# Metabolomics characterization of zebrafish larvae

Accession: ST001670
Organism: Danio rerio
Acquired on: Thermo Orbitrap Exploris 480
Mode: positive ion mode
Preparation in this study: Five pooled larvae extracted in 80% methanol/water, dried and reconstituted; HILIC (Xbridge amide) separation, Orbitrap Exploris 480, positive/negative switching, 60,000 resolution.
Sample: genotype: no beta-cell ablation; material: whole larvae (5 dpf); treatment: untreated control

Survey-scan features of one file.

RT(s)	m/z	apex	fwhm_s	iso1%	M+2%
572	104.998	1.9e5	7	-	-
572	270.977	1.6e5	8	-	-
572	268.915	1.6e5	10	-	-
572	650.981	1.4e5	6	-	-
572	414.955	1.1e5	10	-	-
572	472.997	8.9e4	8	-	-
572	294.000	8.6e4	15	-	-
572	527.968	8.0e4	7	-	-
575	199.105	2.0e5	6	-	-
575	348.926	9.4e4	14	-	-
576	215.079	3.8e5	8	9	10
576	81.045	3.3e5	61	-	-
577	78.956	3.3e5	14	-	-
577	255.098	2.3e5	8	16	-
577	180.978	1.0e5	20	-	-
581	196.878	8.6e4	24	-	-
582	230.125	8.4e4	11	-	-
583	151.109	3.4e5	18	-	-
583	176.875	1.3e5	15	-	-
584	94.930	1.9e5	17	-	-
589	266.160	1.2e5	15	-	-
594	119.082	1.0e5	57	-	-
598	265.112	2.9e5	18	13	4
602	114.066	5.8e5	9	-	-
602	118.086	4.3e5	21	-	-
604	103.087	2.6e5	55	-	-
604	101.071	2.5e5	57	-	-
604	87.092	2.2e5	57	5	-
604	128.118	9.1e4	63	-	-
608	114.066	5.7e5	7	-	-
614	85.076	7.2e5	26	-	-
617	170.146	2.3e5	10	-	-
620	179.128	4.8e5	11	17	-
626	220.647	1.3e5	12	23	-
626	114.066	5.8e5	20	-	-
627	118.086	4.4e5	27	-	-
627	77.091	4.2e5	19	-	-
629	124.087	6.1e5	4	-	-
634	81.045	3.9e5	3	-	-
634	99.055	1.4e5	64	-	-
635	114.066	5.7e5	8	-	-
635	196.119	1.1e5	69	-	-
635	140.082	9.5e4	4	-	-
635	102.055	8.1e4	55	-	-
636	369.250	6.5e5	4	18	3
636	227.655	1.2e5	6	27	-
637	130.086	8.0e5	9	7	-
637	133.097	7.9e5	11	6	-
637	154.124	5.4e5	8	-	-
637	137.103	5.2e5	8	-	-
637	161.128	3.0e5	10	9	-
637	116.071	2.9e5	16	5	-
637	102.091	2.8e5	14	7	-
637	508.003	2.5e5	45	-	-
637	399.145	2.3e5	8	18	-
637	186.058	1.1e5	45	-	-
637	190.013	1.1e5	8	-	-
637	191.077	1.0e5	10	-	-
637	200.185	1.0e5	38	-	-
637	154.130	1.0e5	8	-	-
637	279.686	1.0e5	7	30	-
637	255.098	9.0e4	145	-	-
637	115.087	8.6e4	15	-	-
637	153.120	8.1e4	8	-	-
638	84.081	2.9e5	9	-	-
638	108.105	1.6e5	9	-	-
638	99.092	9.5e4	17	-	-
639	89.107	5.4e5	23	-	-
640	90.095	1.7e5	12	-	-
640	82.053	1.2e5	13	-	-
640	111.055	9.1e4	104	-	-
641	72.081	5.8e5	15	-	-
641	114.066	5.4e5	6	-	-
641	94.111	1.1e5	9	-	-
642	272.018	4.5e5	24	10	40
642	156.042	1.3e5	148	-	-
642	175.144	9.4e4	18	-	-
644	204.134	2.6e5	53	-	-
645	325.161	1.2e5	11	13	-
645	80.037	9.1e4	18	-	-
645	88.076	2.8e5	76	-	-
645	197.101	1.4e5	13	-	-
647	184.124	2.1e5	12	-	-
647	176.116	1.4e5	13	-	-
647	81.045	6.5e5	13	-	-
647	130.098	4.9e5	16	-	-
647	127.098	1.2e5	14	-	-
647	138.105	8.2e4	15	-	-
648	199.200	2.0e5	38	-	-
648	132.102	1.3e5	206	-	-
650	182.173	3.3e5	40	-	-
650	74.096	2.6e5	18	-	-
650	200.193	1.6e5	6	-	-
652	198.190	3.1e5	38	-	-
654	72.081	5.1e5	7	-	-
655	88.076	2.8e5	133	-	-
655	172.153	1.2e5	156	-	-
655	76.088	1.0e5	69	-	-
655	97.040	9.8e4	214	-	-
659	74.096	2.7e5	13	-	-
